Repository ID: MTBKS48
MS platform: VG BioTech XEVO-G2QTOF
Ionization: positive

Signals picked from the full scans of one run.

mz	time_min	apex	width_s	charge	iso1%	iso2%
146.092	1.35	5.5e2	2	-	-	-
130.086	1.35	7.6e2	4	-	-	-
212.059	1.35	4.1e2	1	-	-	-
182.028	1.36	5.6e2	1	-	-	-
116.071	1.37	5.5e2	1	-	-	-
263.088	1.37	5.6e2	1	-	-	-
163.938	1.37	3.3e2	1	-	-	-
196.063	1.37	4.3e2	2	-	-	-
133.032	1.38	3.8e2	1	-	-	-
182.036	1.39	3.7e2	2	-	-	-
196.067	1.40	4.5e2	1	-	-	-
344.084	1.40	4.6e2	2	-	-	-
182.028	1.40	8.1e2	2	-	-	-
263.088	1.40	4.0e2	3	-	-	-
135.947	1.40	3.3e2	3	-	-	-
118.032	1.41	4.6e2	3	-	-	-
169.035	1.41	3.6e2	1	-	-	-
150.059	1.41	3.7e2	1	-	-	-
196.046	1.43	5.3e2	3	-	-	-
196.064	1.43	4.5e2	1	-	-	-
135.946	1.43	4.2e2	1	-	-	-
111.009	1.43	3.7e2	1	-	-	-
113.961	1.44	3.4e2	1	-	-	-
303.141	1.44	3.9e2	1	-	-	-
182.033	1.45	3.4e2	1	-	-	-
348.075	1.45	6.2e2	1	-	-	-
111.007	1.45	3.5e2	2	-	-	-
196.043	1.45	3.5e2	1	-	-	-
169.035	1.45	3.4e2	2	-	-	-
196.065	1.46	3.4e2	1	-	-	-
157.013	1.46	5.0e2	4	-	-	-
158.961	1.46	6.8e2	1	-	-	-
136.060	1.47	3.8e2	1	-	-	-
263.091	1.47	5.3e2	2	-	-	-
302.133	1.48	9.8e2	1	-	-	-
128.951	1.48	3.5e2	1	-	-	-
169.032	1.49	3.7e2	1	-	-	-
150.058	1.49	7.6e2	5	-	-	-
135.945	1.49	3.8e2	3	-	-	-
348.069	1.49	9.5e2	5	1	16	-
